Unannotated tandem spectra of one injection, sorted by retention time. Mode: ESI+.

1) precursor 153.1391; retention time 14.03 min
125.1094 9, 153.1396 100

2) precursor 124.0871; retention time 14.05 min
108.0680 2, 124.0878 100

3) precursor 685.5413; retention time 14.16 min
97.1032 4, 223.1260 4, 263.1634 4, 282.2833 5, 310.3176 6
311.3161 4, 313.2721 3, 382.4045 4, 448.3855 3, 612.5177 3
616.5586 3, 648.6302 4, 666.6385 8, 682.4685 4, 682.5509 16
683.5213 15, 683.5688 9, 685.5431 100

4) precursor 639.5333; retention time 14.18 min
97.0990 5, 183.8999 5, 217.0848 4, 253.8421 5, 273.1873 4
309.2889 4, 330.2558 16, 468.4225 5, 501.4679 12, 547.5004 6
572.5164 5, 622.4639 4, 636.4487 4, 636.5161 20, 637.2012 7
637.5192 100, 637.6791 6, 639.5366 88

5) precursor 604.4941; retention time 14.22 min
148.0007 2, 182.1870 2, 183.0270 4, 251.1946 2, 341.3024 2
362.2602 3, 547.4570 2, 548.4858 3, 565.4652 8, 571.4965 3
573.5275 3, 589.5063 3, 595.3134 3, 601.4781 5, 601.5195 5
602.3522 2, 602.5638 2, 604.4987 100

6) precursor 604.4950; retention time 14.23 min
159.0109 4, 164.9985 5, 177.1576 4, 193.0829 4, 275.0470 4
295.2256 4, 305.2982 4, 347.2581 4, 348.2770 5, 348.7007 4
367.4226 4, 565.4661 4, 583.9127 4, 585.5014 4, 601.4891 6
601.5526 4, 602.5523 5, 604.4923 100

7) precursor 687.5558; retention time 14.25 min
98.0644 4, 107.0906 4, 138.0568 4, 143.0899 4, 156.0428 4
616.5010 4, 619.5420 4, 643.3414 4, 667.4587 5, 667.7592 7
668.1250 5, 684.5576 11, 684.6644 7, 685.4203 5, 685.4659 6
685.5383 85, 685.6588 4, 687.5555 100

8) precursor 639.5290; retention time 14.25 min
81.0717 8, 189.1618 9, 256.2723 10, 282.2792 14, 303.1723 8
339.2632 9, 379.3586 7, 427.3586 7, 501.4666 9, 547.5036 18
577.7900 10, 593.1233 11, 620.6241 8, 636.4342 33, 636.5209 46
637.3983 17, 637.5180 100, 639.5316 97

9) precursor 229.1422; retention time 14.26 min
109.0906 11, 119.9758 7, 120.9779 9, 127.9667 7, 147.9533 4
149.0720 15, 149.1092 8, 189.1239 17, 191.0818 10, 198.1403 10
229.1404 100

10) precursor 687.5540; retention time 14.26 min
144.1031 3, 199.0596 3, 301.2041 3, 379.2834 4, 456.3053 4
533.3281 3, 558.4960 4, 617.3992 3, 619.5468 4, 667.8011 9
668.4598 3, 684.4556 4, 684.5513 5, 684.6592 10, 685.3699 3
685.5409 46, 685.6699 3, 687.5544 100

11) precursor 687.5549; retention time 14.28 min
82.9435 4, 101.0675 3, 210.1138 4, 239.2061 4, 300.2206 3
329.1128 3, 410.3977 4, 487.4157 5, 633.4972 5, 667.4506 5
667.7922 8, 678.7814 4, 684.4924 4, 684.5275 4, 684.6423 4
685.4280 5, 685.5385 57, 687.5542 100

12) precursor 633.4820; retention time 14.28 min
101.0697 5, 219.2199 6, 223.1385 7, 264.2719 7, 267.1458 6
310.2828 8, 324.1952 7, 333.3113 6, 402.9698 6, 419.3799 8
562.5143 12, 565.4541 8, 630.4616 7, 630.5201 29, 631.4721 18
631.5299 30, 631.6308 7, 633.4823 100

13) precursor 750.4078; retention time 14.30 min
184.0757 10, 331.1456 3, 335.0719 4, 433.1295 3, 473.1484 3
521.2270 4, 693.3506 13, 695.3575 7, 709.3804 100, 710.3813 42
711.3802 33, 712.3823 12, 713.3875 7, 746.5140 3, 746.8630 4
748.5261 5, 748.8486 5

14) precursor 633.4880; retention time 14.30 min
95.0826 13, 167.1152 9, 264.2734 8, 330.2569 9, 379.1953 8
521.9429 9, 565.4341 7, 565.4666 8, 593.5170 8, 616.5394 10
629.2479 8, 630.4651 8, 630.5156 30, 630.5860 10, 631.3734 8
631.4409 20, 631.5244 68, 633.4836 100

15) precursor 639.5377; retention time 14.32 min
175.1495 7, 308.2777 8, 330.2481 8, 340.3505 8, 367.3661 8
435.3864 7, 501.4737 12, 502.4646 9, 511.4042 7, 537.0002 8
623.5784 7, 636.4379 10, 636.5319 14, 637.1566 9, 637.4564 13
637.5224 52, 637.9442 7, 639.5306 100

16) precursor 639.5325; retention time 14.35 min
109.1019 5, 180.1224 4, 245.0646 4, 263.1633 4, 283.2852 5
312.3239 4, 330.2538 9, 363.3701 4, 380.2911 5, 435.3670 4
501.4941 5, 547.5128 10, 619.5458 4, 636.4473 8, 636.5264 8
637.4695 6, 637.5190 50, 639.5365 100

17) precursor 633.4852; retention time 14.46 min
225.0306 3, 241.1213 5, 264.2575 4, 267.1351 6, 309.2868 3
324.2012 5, 437.2767 3, 534.2651 3, 566.4636 3, 580.9939 3
629.5134 3, 630.4745 3, 630.5205 9, 630.6201 8, 631.4612 3
631.5287 20, 631.6078 3, 633.4868 100

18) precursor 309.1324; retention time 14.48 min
168.0405 6, 175.0361 7, 224.0995 8, 251.2018 9, 307.1971 16
309.1307 100

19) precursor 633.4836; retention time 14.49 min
116.9924 3, 233.1771 3, 241.1086 3, 241.2686 3, 264.2684 7
265.2670 4, 267.1349 4, 324.2071 12, 331.2161 3, 335.2587 3
503.4543 3, 565.4563 3, 630.5117 8, 630.6136 4, 631.4465 10
631.5231 31, 631.6241 3, 633.4861 100

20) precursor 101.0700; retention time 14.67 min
88.9921 4, 97.0111 3, 98.0057 20, 101.0699 100

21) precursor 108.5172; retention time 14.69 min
77.9980 27, 78.9970 8, 87.0030 49, 88.0015 17, 96.0103 17
97.0102 8, 98.0116 100, 98.9468 12, 106.0116 12

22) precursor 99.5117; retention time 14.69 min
78.9959 5, 87.0058 12, 88.0040 41, 89.0003 8, 89.9501 4
92.9462 3, 96.0083 10, 97.0090 100, 97.1282 5, 98.0070 13

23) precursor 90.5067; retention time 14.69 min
78.9833 7, 78.9972 13, 79.9957 6, 86.9517 4, 87.0029 100
87.0763 5, 87.9306 11, 88.0024 77, 88.0249 10, 89.0012 10

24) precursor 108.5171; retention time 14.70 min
77.9960 24, 83.9933 6, 86.0056 23, 87.0033 100, 88.0034 8
95.0088 7, 96.0088 58, 97.0042 9, 97.9518 5, 97.9764 6
98.0132 69, 99.0163 16, 99.1030 7, 100.0225 5, 101.0103 17
105.0130 7, 105.9640 7, 106.0163 13

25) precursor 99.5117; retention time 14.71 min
74.9342 7, 77.9975 9, 79.0012 29, 79.9964 8, 87.0023 30
88.0026 99, 88.0220 12, 89.0030 25, 90.9668 7, 96.0082 49
97.0091 100, 98.0078 39

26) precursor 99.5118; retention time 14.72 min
79.0153 9, 83.9969 4, 87.0035 24, 88.0029 36, 88.0217 14
90.0127 4, 90.0359 4, 90.9451 4, 90.9695 4, 92.9453 4
96.0094 30, 97.0085 100, 97.0771 3, 98.0088 28

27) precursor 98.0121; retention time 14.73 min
78.0035 38, 84.0004 25, 87.0038 100, 88.0011 56, 96.0086 90

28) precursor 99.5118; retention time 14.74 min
77.9980 11, 78.9984 17, 79.0204 4, 82.0668 4, 87.0036 35
88.0035 29, 88.0242 14, 90.9473 3, 92.9474 6, 96.0084 47
97.0090 100, 97.0333 9, 98.0116 8

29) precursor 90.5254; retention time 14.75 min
77.9989 5, 78.9975 3, 79.0179 12, 79.9962 5, 87.0034 100
88.0037 29, 88.0245 26, 89.0139 6

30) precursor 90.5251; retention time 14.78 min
78.9965 8, 79.0154 3, 82.9959 4, 87.0030 100, 87.0839 5
88.0031 6, 88.0227 23

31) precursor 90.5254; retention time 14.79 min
77.9974 14, 79.0166 20, 80.0057 3, 87.0033 100, 88.0014 8
88.0225 29, 88.9543 3, 89.0206 4

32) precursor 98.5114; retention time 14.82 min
82.0206 7, 87.0027 100, 90.0820 10, 90.9463 8, 95.0287 9
96.0089 79

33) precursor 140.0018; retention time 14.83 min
95.9757 9, 97.9666 40, 98.9739 100, 99.9682 9, 108.9599 9
113.9603 13, 116.9483 14, 116.9705 15, 116.9836 20, 118.9407 11
118.9667 10, 121.0329 11, 126.9719 15, 129.9946 7, 131.9744 25

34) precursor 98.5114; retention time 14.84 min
77.9965 4, 86.0043 8, 87.0033 100, 88.0036 15, 90.9486 6
95.0087 3, 95.0299 3, 96.0087 90, 96.9785 4, 97.0080 14

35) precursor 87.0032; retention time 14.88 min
75.0081 100, 77.0018 90, 84.0154 95

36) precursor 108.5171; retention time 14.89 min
77.9970 14, 86.0059 10, 87.0033 100, 96.0089 62, 99.0113 3
99.9470 5, 105.0154 5, 105.0314 5

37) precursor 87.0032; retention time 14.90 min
75.0106 33, 77.0007 21, 84.0147 100, 84.1211 19, 85.0078 16

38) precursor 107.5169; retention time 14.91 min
84.0138 40, 86.0060 69, 86.9738 5, 87.0047 7, 89.9638 6
93.0196 100, 95.0117 29, 96.0106 8, 96.0266 7, 100.0144 7
102.0246 9, 104.9658 3, 105.0258 19

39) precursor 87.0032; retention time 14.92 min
75.0079 13, 77.0018 13, 82.9799 10, 82.9949 14, 84.0133 100
87.0031 17

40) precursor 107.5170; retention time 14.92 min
82.9779 15, 84.0134 68, 86.0051 31, 89.9399 7, 93.0192 100
95.0118 36, 98.9111 6, 99.9500 7, 105.0258 36

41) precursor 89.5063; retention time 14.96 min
77.9970 9, 86.0063 4, 87.0035 100

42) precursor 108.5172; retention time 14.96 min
77.9982 10, 86.0059 11, 87.0034 100, 90.9480 7, 93.0206 4
95.0111 5, 96.0090 39, 97.0090 6, 99.0112 3, 99.9469 21
105.0148 3, 106.0157 3

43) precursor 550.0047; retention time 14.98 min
88.0231 6, 115.9576 9, 133.9684 10, 228.9269 7, 245.9370 18
247.9356 11, 268.0077 6, 321.9179 10, 451.9564 7, 470.9983 18
489.1315 8, 496.9594 7, 526.0089 9, 526.4939 8, 526.9940 100
527.1618 6, 527.4947 11, 527.9838 6

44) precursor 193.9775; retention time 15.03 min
90.9492 6, 97.1015 6, 102.9496 7, 114.9464 5, 116.9638 9
132.9594 7, 133.9612 5, 146.9733 12, 148.9908 21, 150.9673 26
150.9905 5, 151.9738 5, 154.9530 5, 155.9741 41, 164.9855 100
165.9894 8, 171.9894 5, 173.9857 44

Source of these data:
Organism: Mus musculus
Acquired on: maXis
Preparation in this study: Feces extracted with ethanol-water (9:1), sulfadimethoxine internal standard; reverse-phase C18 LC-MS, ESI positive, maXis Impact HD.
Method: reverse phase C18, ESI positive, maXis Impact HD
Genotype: Iga knockout
Antibiotics: none
Extract: ethanol-water (9:1)
Treatment: high-fat diet
Health: obese no IgA
Time: 11 months
Material: feces
Strain: C57Bl/6
Dataset: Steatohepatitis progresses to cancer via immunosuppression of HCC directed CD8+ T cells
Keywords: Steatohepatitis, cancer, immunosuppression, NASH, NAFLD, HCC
